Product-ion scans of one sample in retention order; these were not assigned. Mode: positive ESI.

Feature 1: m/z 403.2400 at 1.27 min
283.2335 | 53 / 284.2329 | 17 / 329.2712 | 35 / 343.1740 | 16 / 357.2748 | 24 / 358.2239 | 21
367.3339 | 19 / 384.4487 | 25 / 385.2946 | 100 / 386.2404 | 78

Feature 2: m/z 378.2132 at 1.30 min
97.0589 | 35 / 99.0706 | 45 / 111.1369 | 27 / 113.0105 | 34 / 115.1282 | 37 / 123.0662 | 26
141.1759 | 27 / 157.0625 | 46 / 360.1292 | 65 / 361.1732 | 100

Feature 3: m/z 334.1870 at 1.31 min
97.1182 | 37 / 101.0110 | 41 / 113.0644 | 28 / 115.1268 | 22 / 157.0880 | 21 / 167.0927 | 20
169.1656 | 29 / 171.1895 | 23 / 316.2020 | 52 / 317.2287 | 100

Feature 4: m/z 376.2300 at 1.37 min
97.0614 | 13 / 99.0769 | 31 / 113.0421 | 8 / 141.1549 | 7 / 157.0573 | 55 / 169.0768 | 7
299.1911 | 9 / 341.1302 | 39 / 358.4041 | 13 / 359.2072 | 100

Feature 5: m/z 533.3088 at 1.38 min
343.2347 | 14 / 403.2567 | 36 / 435.1306 | 14 / 473.3603 | 20 / 475.2996 | 17 / 498.2783 | 42
515.3091 | 100 / 516.3232 | 68 / 521.8035 | 15 / 524.8500 | 62

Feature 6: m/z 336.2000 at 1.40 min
97.0889 | 11 / 99.0211 | 13 / 101.0728 | 11 / 115.0696 | 13 / 276.1594 | 16 / 278.2450 | 11
300.1385 | 13 / 301.2054 | 15 / 318.1937 | 100 / 319.1431 | 62

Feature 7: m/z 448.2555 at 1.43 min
97.0818 | 18 / 99.0182 | 16 / 123.0422 | 17 / 157.0385 | 20 / 169.0693 | 26 / 318.2494 | 38
385.2564 | 15 / 413.2235 | 35 / 430.3678 | 25 / 431.2417 | 100

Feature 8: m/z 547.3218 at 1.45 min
417.3240 | 39 / 449.0755 | 25 / 459.2388 | 21 / 487.2332 | 23 / 489.3011 | 22 / 511.4352 | 15
512.3063 | 25 / 528.5826 | 43 / 529.4166 | 100 / 530.4293 | 52

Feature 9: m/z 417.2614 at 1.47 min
99.0333 | 20 / 113.0642 | 11 / 157.0311 | 14 / 341.2007 | 18 / 355.1133 | 14 / 358.2989 | 10
373.2493 | 16 / 383.1922 | 39 / 400.3806 | 24 / 401.1988 | 100

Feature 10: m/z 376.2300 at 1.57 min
97.0277 | 14 / 99.0014 | 38 / 113.0287 | 9 / 157.0591 | 69 / 169.0471 | 9 / 313.1136 | 9
331.1829 | 10 / 341.1168 | 36 / 358.4069 | 24 / 359.1545 | 100

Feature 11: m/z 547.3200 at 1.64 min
417.2798 | 46 / 449.1429 | 24 / 459.3907 | 20 / 487.1650 | 25 / 501.3970 | 15 / 511.4319 | 14
512.3253 | 45 / 528.5845 | 31 / 529.3251 | 100 / 530.3089 | 64

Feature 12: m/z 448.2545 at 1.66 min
97.0384 | 14 / 115.0109 | 16 / 123.0074 | 18 / 157.1100 | 15 / 169.0787 | 34 / 318.2268 | 40
371.1683 | 14 / 413.2012 | 41 / 430.4430 | 35 / 431.2185 | 100

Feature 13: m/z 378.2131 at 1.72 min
97.0590 | 42 / 99.1256 | 54 / 113.1176 | 36 / 115.1109 | 28 / 123.0849 | 21 / 157.1199 | 48
248.2068 | 28 / 343.2145 | 26 / 360.0683 | 72 / 361.1798 | 100

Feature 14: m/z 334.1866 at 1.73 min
99.0746 | 16 / 101.0913 | 27 / 113.0738 | 22 / 149.1873 | 24 / 157.1300 | 22 / 169.1707 | 22
171.1738 | 24 / 299.1789 | 26 / 316.3436 | 50 / 317.1526 | 100

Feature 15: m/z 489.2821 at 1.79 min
359.2677 | 14 / 391.1057 | 15 / 401.2705 | 16 / 429.2310 | 14 / 431.3135 | 20 / 443.3403 | 15
454.3587 | 31 / 471.2934 | 77 / 472.2706 | 100 / 480.9432 | 41

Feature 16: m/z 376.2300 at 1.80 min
97.0626 | 10 / 99.0289 | 36 / 113.0655 | 9 / 157.0391 | 42 / 169.1361 | 8 / 299.2177 | 8
313.1379 | 7 / 331.2158 | 7 / 341.2529 | 36 / 359.0274 | 100

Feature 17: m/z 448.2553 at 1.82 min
97.0623 | 14 / 98.9994 | 21 / 115.1027 | 14 / 123.0457 | 19 / 169.0665 | 29 / 318.1434 | 35
371.1695 | 18 / 413.1698 | 46 / 430.3836 | 31 / 431.1934 | 100

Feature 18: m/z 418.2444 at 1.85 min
127.1425 | 9 / 275.1437 | 12 / 331.2879 | 12 / 359.3316 | 20 / 361.3400 | 9 / 373.2403 | 19
383.2966 | 23 / 384.2870 | 12 / 401.2129 | 100 / 402.2582 | 62

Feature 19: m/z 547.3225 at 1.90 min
417.2771 | 34 / 449.1913 | 21 / 459.4207 | 21 / 487.2130 | 25 / 489.2531 | 30 / 503.3958 | 16
512.3735 | 34 / 528.6664 | 56 / 529.4599 | 100 / 530.3309 | 79

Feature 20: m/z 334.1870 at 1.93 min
99.1207 | 16 / 111.1004 | 16 / 113.1403 | 25 / 115.1012 | 28 / 167.1490 | 17 / 169.1178 | 22
171.1131 | 25 / 299.1922 | 25 / 316.1443 | 41 / 317.1286 | 100

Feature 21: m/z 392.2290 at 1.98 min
97.0532 | 17 / 99.0201 | 32 / 113.0924 | 28 / 123.0538 | 15 / 157.0526 | 21 / 329.2151 | 13
357.1830 | 47 / 373.4001 | 13 / 374.2863 | 66 / 375.1454 | 100

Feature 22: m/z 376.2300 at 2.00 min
97.0585 | 12 / 99.0429 | 37 / 113.0167 | 9 / 157.0539 | 52 / 169.1194 | 10 / 246.2403 | 8
299.1173 | 9 / 331.2862 | 9 / 341.1712 | 48 / 359.1856 | 100

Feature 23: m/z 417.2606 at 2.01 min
97.0869 | 8 / 99.0645 | 10 / 123.0904 | 7 / 157.0678 | 11 / 341.1775 | 14 / 355.2144 | 10
373.2182 | 13 / 383.2026 | 31 / 400.3824 | 18 / 401.2070 | 100

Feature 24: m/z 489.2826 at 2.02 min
359.2734 | 19 / 391.0781 | 21 / 401.3365 | 16 / 415.2443 | 17 / 429.3188 | 24 / 431.2126 | 24
454.2444 | 16 / 471.2848 | 90 / 472.2895 | 100 / 480.9084 | 88

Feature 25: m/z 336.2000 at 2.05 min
99.1097 | 10 / 101.1364 | 17 / 115.1521 | 13 / 123.0573 | 10 / 248.1307 | 13 / 290.2023 | 16
300.2658 | 15 / 301.2325 | 15 / 318.2396 | 100 / 319.1837 | 42

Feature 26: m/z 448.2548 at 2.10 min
97.0516 | 16 / 99.0207 | 15 / 115.0549 | 17 / 123.0281 | 16 / 169.0469 | 28 / 318.2584 | 34
371.1157 | 18 / 413.1673 | 36 / 430.3488 | 33 / 431.2011 | 100

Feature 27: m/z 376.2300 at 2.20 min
97.1079 | 13 / 99.0339 | 40 / 113.0880 | 11 / 157.0593 | 61 / 169.0712 | 12 / 313.1898 | 9
331.0474 | 14 / 341.1245 | 51 / 358.3654 | 26 / 359.1678 | 100

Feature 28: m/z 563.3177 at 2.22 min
433.2944 | 6 / 503.1657 | 8 / 517.4320 | 14 / 518.3069 | 7 / 527.2515 | 7 / 528.3200 | 8
545.1887 | 38 / 546.1794 | 18 / 554.1064 | 100 / 554.9498 | 22

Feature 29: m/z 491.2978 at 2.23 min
110.9408 | 4 / 112.9982 | 4 / 157.1227 | 4 / 362.1634 | 9 / 432.3282 | 6 / 447.2590 | 4
457.2712 | 14 / 473.4122 | 3 / 474.3056 | 53 / 475.2531 | 100

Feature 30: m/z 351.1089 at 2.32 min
165.1810 | 6 / 237.2000 | 6 / 263.2999 | 7 / 291.2767 | 11 / 293.2296 | 25 / 305.2901 | 24
307.3016 | 5 / 309.1427 | 12 / 315.3102 | 11 / 333.2018 | 100

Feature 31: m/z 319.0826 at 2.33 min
109.1401 | 5 / 156.9048 | 7 / 201.2328 | 8 / 202.2092 | 5 / 273.2473 | 7 / 277.2497 | 5
283.3157 | 6 / 291.2798 | 7 / 301.1903 | 58 / 302.1334 | 100

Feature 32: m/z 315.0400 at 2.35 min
187.1097 | 3 / 219.1396 | 8 / 255.0842 | 11 / 269.1899 | 11 / 279.2033 | 3 / 283.0413 | 100
287.1705 | 16 / 297.1720 | 47 / 298.1727 | 6 / 300.2009 | 5

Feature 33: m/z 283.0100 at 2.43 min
89.0814 | 59 / 133.0682 | 97 / 177.1103 | 100 / 195.1173 | 24 / 221.1277 | 13 / 229.1018 | 8
237.2322 | 7 / 239.1829 | 16 / 241.1007 | 11 / 265.1507 | 45

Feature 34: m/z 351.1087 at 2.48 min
237.1490 | 12 / 289.3272 | 12 / 291.2504 | 21 / 293.1510 | 25 / 305.3176 | 22 / 309.2672 | 13
315.2106 | 13 / 319.2449 | 17 / 333.2726 | 100 / 334.2041 | 11

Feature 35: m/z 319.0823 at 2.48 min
99.0442 | 100 / 136.9288 | 33 / 227.7949 | 39 / 227.8148 | 43 / 256.0984 | 45

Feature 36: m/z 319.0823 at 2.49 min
97.1152 | 15 / 99.0756 | 23 / 151.1327 | 13 / 157.1247 | 23 / 259.2607 | 20 / 261.1118 | 13
273.2299 | 14 / 276.9293 | 15 / 301.1942 | 93 / 302.1925 | 100

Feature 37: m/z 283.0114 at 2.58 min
89.0029 | 34 / 105.1195 | 5 / 133.0562 | 76 / 177.1771 | 100 / 195.1345 | 7 / 209.1105 | 10
221.1254 | 14 / 239.2219 | 9 / 241.1787 | 5 / 265.2395 | 17

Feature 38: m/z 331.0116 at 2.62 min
249.0350 | 24 / 253.1306 | 9 / 262.9611 | 7 / 271.0921 | 11 / 272.7358 | 4 / 285.0880 | 4
298.9722 | 100 / 299.7912 | 3 / 313.2493 | 16 / 314.2447 | 4

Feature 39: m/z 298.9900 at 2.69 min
123.0431 | 23 / 211.0309 | 53 / 217.0373 | 100 / 225.0484 | 84 / 239.0312 | 34 / 253.2263 | 28
255.0873 | 25 / 267.0728 | 31 / 280.2918 | 20 / 281.1290 | 64

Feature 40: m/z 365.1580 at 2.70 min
193.0817 | 5 / 235.0674 | 4 / 251.1098 | 9 / 265.2191 | 9 / 277.1869 | 7 / 283.1106 | 6
305.1974 | 17 / 307.1650 | 8 / 347.2175 | 13 / 365.1542 | 100

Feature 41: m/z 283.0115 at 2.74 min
89.0876 | 47 / 123.1122 | 22 / 133.0717 | 93 / 177.0741 | 91 / 195.1041 | 71 / 209.0764 | 88
223.0681 | 22 / 225.0992 | 28 / 239.1262 | 19 / 265.1626 | 100

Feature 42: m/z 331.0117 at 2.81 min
203.1019 | 54 / 249.0714 | 45 / 253.1167 | 49 / 263.0886 | 14 / 271.1393 | 30 / 273.1788 | 15
285.1613 | 23 / 299.0720 | 65 / 313.1620 | 100 / 314.2805 | 20

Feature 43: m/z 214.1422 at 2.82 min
142.8569 | 12 / 146.1689 | 17 / 155.0981 | 16 / 156.1821 | 37 / 168.1782 | 15 / 170.0652 | 51
182.0458 | 41 / 185.1048 | 33 / 196.1855 | 100 / 197.2210 | 69

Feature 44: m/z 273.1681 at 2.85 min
167.1659 | 10 / 191.0915 | 28 / 213.1159 | 27 / 215.1950 | 15 / 217.1963 | 11 / 227.2057 | 25
231.1471 | 12 / 237.2479 | 13 / 255.1921 | 100 / 256.1741 | 51

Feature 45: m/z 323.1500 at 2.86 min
123.0396 | 18 / 193.0892 | 27 / 209.0721 | 65 / 223.0595 | 36 / 235.1582 | 26 / 263.1065 | 64
265.1219 | 25 / 277.1816 | 19 / 291.0147 | 21 / 305.1797 | 100

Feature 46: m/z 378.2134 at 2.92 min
99.0750 | 55 / 111.0144 | 25 / 113.0090 | 32 / 114.9976 | 29 / 123.1142 | 24 / 157.0237 | 36
248.1743 | 25 / 343.2019 | 27 / 360.1916 | 72 / 361.1586 | 100

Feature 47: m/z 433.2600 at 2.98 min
303.2386 | 9 / 345.3052 | 11 / 373.2614 | 15 / 375.3463 | 11 / 377.0563 | 11 / 387.1997 | 14
397.3883 | 10 / 398.2006 | 17 / 415.2184 | 75 / 416.2375 | 100

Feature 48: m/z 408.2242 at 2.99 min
97.0714 | 49 / 99.0499 | 32 / 101.0499 | 31 / 113.0498 | 65 / 115.0094 | 53 / 123.1179 | 32
169.0533 | 39 / 389.2831 | 50 / 390.2452 | 100 / 391.2520 | 77

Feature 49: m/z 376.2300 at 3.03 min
97.0987 | 12 / 99.0651 | 33 / 113.0531 | 14 / 115.1442 | 8 / 123.1397 | 8 / 157.0710 | 47
169.1534 | 8 / 341.1681 | 37 / 358.3655 | 19 / 359.2195 | 100

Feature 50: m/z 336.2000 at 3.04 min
113.1407 | 13 / 115.0932 | 28 / 131.0246 | 17 / 141.1148 | 12 / 248.2065 | 12 / 276.2308 | 17
277.1831 | 66 / 301.2147 | 15 / 318.2412 | 100 / 319.1650 | 93

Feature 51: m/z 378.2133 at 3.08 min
99.0425 | 67 / 101.0970 | 20 / 113.1053 | 21 / 115.0948 | 35 / 123.1181 | 27 / 157.1163 | 72
248.0816 | 26 / 343.2191 | 18 / 360.2595 | 76 / 361.2144 | 100

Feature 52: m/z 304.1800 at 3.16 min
99.0785 | 7 / 113.0957 | 6 / 169.0721 | 6 / 215.1363 | 5 / 227.1944 | 6 / 241.1033 | 5
259.1816 | 5 / 268.9605 | 15 / 286.1400 | 24 / 287.1403 | 100

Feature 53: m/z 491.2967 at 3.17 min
113.0282 | 17 / 123.0776 | 23 / 139.1323 | 15 / 157.1034 | 15 / 362.2435 | 37 / 432.3049 | 20
457.3176 | 36 / 473.8553 | 27 / 474.5811 | 100 / 475.2924 | 79

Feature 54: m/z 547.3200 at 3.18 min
357.1961 | 17 / 417.2012 | 45 / 459.1573 | 12 / 487.1977 | 17 / 489.1965 | 18 / 512.3174 | 18
528.7018 | 39 / 529.3982 | 100 / 530.3082 | 79 / 547.3193 | 55

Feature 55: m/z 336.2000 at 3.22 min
97.0904 | 12 / 101.0941 | 13 / 113.0779 | 10 / 115.1236 | 12 / 123.1111 | 12 / 131.1647 | 10
277.1394 | 100 / 300.2828 | 14 / 318.1981 | 64 / 319.2408 | 77

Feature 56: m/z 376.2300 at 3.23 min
97.0753 | 11 / 99.0449 | 31 / 113.0627 | 13 / 123.1483 | 8 / 157.1490 | 44 / 169.0788 | 9
299.2265 | 7 / 331.2206 | 7 / 341.2178 | 43 / 359.2084 | 100

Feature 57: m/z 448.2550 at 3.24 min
98.9887 | 16 / 115.1026 | 12 / 123.0278 | 14 / 141.1625 | 12 / 157.0240 | 12 / 169.0512 | 25
318.1683 | 33 / 413.1985 | 27 / 430.3484 | 52 / 431.2132 | 100

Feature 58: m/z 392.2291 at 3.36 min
97.0989 | 21 / 99.0746 | 21 / 113.0286 | 20 / 123.1076 | 13 / 157.0287 | 24 / 262.1167 | 14
329.0359 | 14 / 357.1926 | 35 / 374.2786 | 63 / 375.1676 | 100

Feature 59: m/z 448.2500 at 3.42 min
113.0477 | 14 / 115.0585 | 15 / 123.0405 | 17 / 157.0519 | 15 / 169.1850 | 24 / 318.2537 | 29
385.1392 | 15 / 413.2827 | 30 / 430.3378 | 31 / 431.2144 | 100

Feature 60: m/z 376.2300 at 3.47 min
97.0700 | 15 / 99.0381 | 33 / 113.0461 | 8 / 123.1599 | 9 / 157.0260 | 47 / 169.0875 | 8
299.2070 | 9 / 341.1492 | 43 / 358.3839 | 29 / 359.1511 | 100

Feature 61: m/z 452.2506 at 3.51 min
165.0310 | 10 / 331.1321 | 27 / 332.1349 | 100 / 370.1881 | 9 / 377.0931 | 11 / 378.0966 | 38
388.1976 | 73 / 395.1030 | 23 / 396.1065 | 97 / 434.1584 | 72

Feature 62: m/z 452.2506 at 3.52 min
99.0285 | 22 / 113.0624 | 18 / 123.0670 | 13 / 387.1807 | 35 / 388.2149 | 72 / 395.1175 | 83
396.1066 | 100 / 433.2238 | 54 / 434.2106 | 90 / 435.2448 | 23

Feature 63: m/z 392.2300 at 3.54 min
97.0600 | 20 / 99.0566 | 28 / 113.1096 | 24 / 148.9777 | 13 / 157.0301 | 20 / 262.2209 | 13
357.2770 | 38 / 373.3171 | 14 / 374.3150 | 50 / 375.1866 | 100

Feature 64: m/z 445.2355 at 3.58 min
271.2218 | 16 / 385.0963 | 21 / 387.1358 | 23 / 399.3055 | 21 / 409.3068 | 18 / 410.1575 | 13
427.1608 | 100 / 428.2047 | 64 / 429.0639 | 44 / 436.7851 | 19

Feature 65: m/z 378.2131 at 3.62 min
97.0037 | 62 / 99.0336 | 66 / 101.0294 | 46 / 113.0843 | 71 / 115.1407 | 61 / 123.0989 | 39
157.0219 | 41 / 248.2124 | 40 / 360.2948 | 60 / 361.2275 | 100

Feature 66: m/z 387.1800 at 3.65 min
97.0512 | 5 / 105.0666 | 100 / 119.0326 | 7 / 127.0112 | 17 / 245.0422 | 5 / 263.0466 | 15
265.1115 | 10 / 281.0979 | 45 / 331.1609 | 7 / 369.1445 | 13

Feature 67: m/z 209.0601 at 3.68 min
121.1597 | 6 / 123.0849 | 5 / 133.1143 | 3 / 149.1070 | 16 / 151.1219 | 17 / 163.0986 | 13
164.9612 | 3 / 167.1204 | 29 / 181.2248 | 6 / 191.1335 | 100

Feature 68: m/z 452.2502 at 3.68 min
165.0314 | 12 / 331.1310 | 26 / 332.1350 | 100 / 370.1869 | 9 / 377.0925 | 13 / 378.0959 | 45
388.1978 | 68 / 395.1030 | 29 / 396.1063 | 90 / 434.1584 | 62

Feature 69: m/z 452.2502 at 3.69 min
99.0389 | 12 / 113.0061 | 14 / 123.0382 | 9 / 387.1912 | 25 / 388.1993 | 67 / 395.0656 | 60
396.0976 | 100 / 433.2642 | 51 / 434.1949 | 83 / 435.1727 | 18

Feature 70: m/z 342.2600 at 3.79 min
85.0583 | 18 / 157.0366 | 2 / 163.1633 | 11 / 181.1752 | 20 / 199.1777 | 2 / 283.1866 | 100
283.8168 | 3 / 324.3021 | 3 / 325.2064 | 2

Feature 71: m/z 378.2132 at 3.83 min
97.0692 | 33 / 99.0306 | 52 / 111.0611 | 26 / 113.1066 | 26 / 141.1433 | 41 / 157.0692 | 33
248.1641 | 28 / 343.2605 | 32 / 360.0844 | 65 / 361.2160 | 100

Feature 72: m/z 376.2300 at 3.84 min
97.0683 | 14 / 99.0435 | 35 / 113.0501 | 11 / 157.0673 | 57 / 313.1977 | 9 / 320.1073 | 12
331.2145 | 10 / 341.0784 | 46 / 358.3983 | 37 / 359.1859 | 100

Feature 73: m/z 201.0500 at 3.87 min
139.9822 | 7 / 141.0266 | 14 / 143.1810 | 8 / 155.1615 | 8 / 159.0569 | 21 / 160.0406 | 100
171.0679 | 10 / 173.0695 | 39 / 182.2229 | 11 / 183.2014 | 26

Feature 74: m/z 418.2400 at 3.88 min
99.0452 | 10 / 113.0513 | 8 / 123.0607 | 8 / 157.0038 | 9 / 341.1359 | 12 / 355.1550 | 13
373.1275 | 14 / 383.0881 | 34 / 400.3818 | 19 / 401.1903 | 100

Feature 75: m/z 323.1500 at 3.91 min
123.1144 | 7 / 179.2070 | 7 / 209.1419 | 8 / 235.0948 | 9 / 263.1787 | 27 / 265.1901 | 14
277.2274 | 19 / 287.2104 | 12 / 305.2440 | 100 / 306.2183 | 7

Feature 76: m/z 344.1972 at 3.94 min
109.0652 | 17 / 144.1000 | 17 / 182.1625 | 14 / 269.9992 | 12 / 281.1396 | 14 / 283.1907 | 19
284.1946 | 100 / 285.2063 | 51 / 297.1252 | 51 / 327.2101 | 12

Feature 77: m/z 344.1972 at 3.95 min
85.0645 | 14 / 243.1093 | 10 / 244.1311 | 10 / 284.2483 | 35 / 285.2303 | 42 / 299.2999 | 26
309.3464 | 11 / 312.2820 | 12 / 326.3424 | 28 / 327.2064 | 100

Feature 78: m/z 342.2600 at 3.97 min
85.0135 | 22 / 283.1709 | 100 / 324.2277 | 4 / 325.1866 | 3

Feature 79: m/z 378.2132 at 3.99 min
97.1122 | 56 / 99.0624 | 83 / 101.1025 | 42 / 113.0654 | 44 / 115.1311 | 55 / 123.0606 | 40
141.0789 | 38 / 157.0920 | 49 / 360.2162 | 100 / 361.1047 | 86

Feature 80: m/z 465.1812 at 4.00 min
331.1421 | 4 / 377.0587 | 4 / 387.1814 | 62 / 409.0790 | 48 / 433.1501 | 100 / 447.2557 | 4

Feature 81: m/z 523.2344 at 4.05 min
349.1892 | 14 / 393.2444 | 18 / 409.3225 | 18 / 423.1907 | 12 / 463.2657 | 39 / 465.1704 | 100
477.4030 | 11 / 504.5300 | 41 / 505.3402 | 60 / 506.2748 | 17

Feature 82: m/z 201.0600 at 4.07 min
141.1508 | 7 / 143.1217 | 3 / 145.1648 | 5 / 155.1322 | 5 / 159.9788 | 100 / 171.0154 | 6
173.1804 | 19 / 178.0489 | 8 / 183.1535 | 20 / 184.1194 | 4

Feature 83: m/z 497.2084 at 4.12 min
197.0407 | 14 / 301.1469 | 3 / 401.2156 | 45 / 409.1739 | 2 / 419.1988 | 100 / 419.8678 | 3
441.1515 | 4 / 447.1512 | 21 / 465.1570 | 54 / 479.1927 | 28

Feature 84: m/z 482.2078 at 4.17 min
293.1869 | 2 / 351.2800 | 3 / 367.1808 | 2 / 419.2762 | 4 / 421.3780 | 3 / 422.1816 | 2
447.3346 | 2 / 463.3246 | 10 / 464.4853 | 22 / 465.2243 | 100

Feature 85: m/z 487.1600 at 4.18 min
244.2230 | 26 / 375.1599 | 12 / 431.2154 | 100 / 469.3289 | 5 / 470.2587 | 3

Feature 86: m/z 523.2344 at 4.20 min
253.1920 | 4 / 265.1567 | 4 / 365.2755 | 4 / 393.3985 | 5 / 435.2913 | 3 / 463.3470 | 9
465.1642 | 100 / 477.3918 | 5 / 504.6775 | 12 / 505.3940 | 21

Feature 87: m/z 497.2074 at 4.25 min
197.0566 | 13 / 301.1918 | 3 / 401.2525 | 44 / 409.1826 | 2 / 419.2392 | 100 / 440.1961 | 4
441.1700 | 6 / 447.1961 | 22 / 465.2000 | 57 / 479.2421 | 29

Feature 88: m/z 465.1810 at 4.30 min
331.1515 | 4 / 377.0696 | 3 / 387.1763 | 63 / 409.0609 | 48 / 433.1850 | 100

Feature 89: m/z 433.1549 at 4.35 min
321.0697 | 18 / 347.1011 | 4 / 377.1094 | 100 / 387.2424 | 2 / 415.3251 | 3

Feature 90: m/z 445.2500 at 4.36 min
313.2834 | 10 / 357.3398 | 10 / 385.1516 | 20 / 399.3204 | 11 / 409.3440 | 30 / 410.3440 | 12
427.3188 | 100 / 428.3025 | 62 / 429.0843 | 35 / 436.7270 | 19

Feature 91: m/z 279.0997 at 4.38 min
153.1380 | 6 / 191.1025 | 8 / 205.1239 | 11 / 219.2077 | 16 / 221.2401 | 11 / 233.2313 | 12
237.2013 | 11 / 243.1689 | 21 / 251.2531 | 11 / 261.2136 | 100

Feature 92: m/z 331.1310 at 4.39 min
83.1012 | 9 / 101.0738 | 4 / 175.0055 | 67 / 181.1124 | 6 / 227.0639 | 10 / 231.0856 | 40
275.0651 | 100 / 301.2577 | 2 / 313.1974 | 8

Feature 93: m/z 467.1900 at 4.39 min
331.1325 | 19 / 332.1349 | 39 / 333.1375 | 74 / 378.0957 | 13 / 379.0978 | 39 / 389.2000 | 68
411.1257 | 21 / 434.1586 | 11 / 435.1615 | 100 / 467.1873 | 55

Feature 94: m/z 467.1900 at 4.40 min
332.2060 | 4 / 387.2573 | 8 / 388.2408 | 63 / 389.2247 | 30 / 409.1730 | 8 / 410.1638 | 32
411.1365 | 15 / 433.2451 | 9 / 434.2155 | 100 / 435.1803 | 52

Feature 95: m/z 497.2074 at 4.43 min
197.0572 | 13 / 301.1382 | 3 / 401.2766 | 45 / 419.2245 | 100 / 439.2039 | 3 / 440.1893 | 10
441.1812 | 7 / 447.2048 | 21 / 465.2045 | 57 / 479.2549 | 29

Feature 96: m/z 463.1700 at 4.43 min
275.0092 | 13 / 351.0407 | 21 / 407.1033 | 100 / 463.1658 | 26

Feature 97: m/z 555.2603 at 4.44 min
425.1655 | 9 / 465.2553 | 12 / 466.1910 | 12 / 467.2860 | 5 / 495.1563 | 7 / 496.4345 | 9
497.2328 | 100 / 537.3712 | 13 / 538.3729 | 5 / 546.7932 | 6

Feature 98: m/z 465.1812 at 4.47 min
331.1693 | 4 / 377.1377 | 2 / 387.2148 | 62 / 409.1110 | 26 / 433.1941 | 100

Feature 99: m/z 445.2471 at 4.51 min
255.2403 | 11 / 269.1838 | 11 / 341.1508 | 19 / 387.1602 | 15 / 399.3249 | 31 / 417.3243 | 10
427.3058 | 100 / 428.3890 | 55 / 429.1523 | 33 / 436.8633 | 10

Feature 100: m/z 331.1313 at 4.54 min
83.0726 | 9 / 101.1181 | 4 / 175.0045 | 71 / 181.0566 | 6 / 227.0502 | 8 / 231.0743 | 42
275.1002 | 100 / 313.1896 | 6

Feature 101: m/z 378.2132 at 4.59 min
97.0648 | 66 / 99.0442 | 85 / 101.0598 | 40 / 115.0751 | 50 / 117.0099 | 100 / 123.0805 | 26
141.0913 | 41 / 142.0987 | 36 / 147.0208 | 59 / 322.0328 | 56

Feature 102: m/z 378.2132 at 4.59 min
98.9907 | 59 / 101.1372 | 33 / 113.0553 | 42 / 115.0156 | 51 / 123.0972 | 34 / 157.0825 | 77
248.1982 | 42 / 322.0385 | 33 / 360.2440 | 100 / 361.2191 | 82

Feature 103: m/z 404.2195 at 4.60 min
97.1132 | 6 / 99.1086 | 6 / 125.0507 | 7 / 330.3180 | 7 / 353.2338 | 7 / 359.3183 | 5
369.2443 | 14 / 385.4009 | 10 / 386.4363 | 25 / 387.3123 | 100

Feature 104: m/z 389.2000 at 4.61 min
176.0217 | 2 / 233.0868 | 3 / 277.0724 | 5 / 331.1267 | 3 / 332.1355 | 25 / 333.1370 | 100
389.1980 | 49

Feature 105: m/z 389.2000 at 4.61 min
331.1819 | 11 / 332.2187 | 55 / 333.1601 | 100

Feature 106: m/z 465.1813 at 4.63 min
331.1846 | 3 / 369.1682 | 3 / 377.1451 | 3 / 387.2325 | 65 / 409.1766 | 40 / 433.2009 | 100
447.3183 | 3

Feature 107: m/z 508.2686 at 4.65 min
122.0443 | 100 / 123.0594 | 3 / 157.1158 | 3 / 445.5281 | 3 / 447.4877 | 4 / 472.7197 | 4
473.3777 | 4 / 489.3979 | 10 / 490.3786 | 17 / 491.2547 | 6

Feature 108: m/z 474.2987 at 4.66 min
123.0699 | 8 / 387.2365 | 51 / 397.2646 | 7 / 411.3631 | 6 / 423.2978 | 6 / 438.2691 | 6
439.2484 | 37 / 455.2583 | 12 / 456.3500 | 24 / 457.2491 | 100

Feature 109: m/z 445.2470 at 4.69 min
229.2563 | 14 / 237.1797 | 18 / 297.2543 | 27 / 399.2431 | 28 / 400.0527 | 14 / 409.2493 | 30
427.3099 | 100 / 428.2553 | 51 / 429.1664 | 21 / 437.0070 | 30

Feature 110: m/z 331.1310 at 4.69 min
83.0606 | 10 / 101.0497 | 3 / 175.0253 | 69 / 181.0405 | 7 / 227.0283 | 8 / 231.0807 | 40
275.0258 | 100 / 313.1382 | 3

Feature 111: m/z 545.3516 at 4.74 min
339.1619 | 14 / 415.2873 | 34 / 447.2614 | 14 / 457.3686 | 16 / 485.2835 | 30 / 487.2756 | 18
510.3244 | 26 / 526.4816 | 15 / 527.4358 | 100 / 528.3549 | 75

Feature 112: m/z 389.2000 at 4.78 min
233.0837 | 2 / 276.0730 | 2 / 277.0748 | 3 / 331.1293 | 3 / 332.1348 | 31 / 333.1370 | 100
389.1988 | 38

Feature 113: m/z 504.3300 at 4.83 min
97.0647 | 5 / 99.0442 | 4 / 101.0599 | 2 / 113.0598 | 4 / 115.0756 | 3 / 125.0604 | 2
319.1104 | 8 / 375.1729 | 100 / 431.2358 | 69 / 487.2991 | 18

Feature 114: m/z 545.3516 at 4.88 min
415.2345 | 17 / 468.4312 | 11 / 478.2042 | 15 / 485.2525 | 16 / 487.2762 | 11 / 501.3080 | 11
510.3127 | 18 / 513.2740 | 15 / 527.2988 | 100 / 528.3456 | 45

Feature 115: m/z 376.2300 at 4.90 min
97.0648 | 5 / 99.0441 | 13 / 115.0759 | 4 / 141.0916 | 3 / 142.0994 | 3 / 157.0868 | 5
263.0472 | 17 / 264.0512 | 20 / 319.1105 | 40 / 320.1141 | 100

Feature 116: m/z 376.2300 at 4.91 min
97.0551 | 7 / 99.0303 | 26 / 113.0958 | 5 / 157.0765 | 31 / 299.2363 | 5 / 319.1177 | 60
320.1453 | 100 / 341.1637 | 25 / 358.2556 | 11 / 359.1651 | 62

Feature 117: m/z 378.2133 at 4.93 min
97.0784 | 43 / 111.0986 | 30 / 113.1170 | 33 / 115.0753 | 36 / 123.0862 | 35 / 141.0212 | 35
157.0930 | 39 / 318.2400 | 34 / 360.3245 | 100 / 361.2491 | 72

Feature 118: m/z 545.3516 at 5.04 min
255.2023 | 19 / 355.2416 | 28 / 457.2645 | 22 / 485.3244 | 38 / 487.3383 | 36 / 488.4915 | 44
489.2548 | 21 / 510.2831 | 27 / 527.2490 | 100 / 528.3011 | 77

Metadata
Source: Homo sapiens
Instrument: LTQ Velos ETD
Preparation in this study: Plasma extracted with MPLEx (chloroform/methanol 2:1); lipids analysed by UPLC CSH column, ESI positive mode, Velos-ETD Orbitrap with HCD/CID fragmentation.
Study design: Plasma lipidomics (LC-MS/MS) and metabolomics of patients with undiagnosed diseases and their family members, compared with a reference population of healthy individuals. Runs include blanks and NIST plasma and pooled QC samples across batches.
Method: LC-MS/MS lipidomics, positive mode
Material: blood plasma
Title: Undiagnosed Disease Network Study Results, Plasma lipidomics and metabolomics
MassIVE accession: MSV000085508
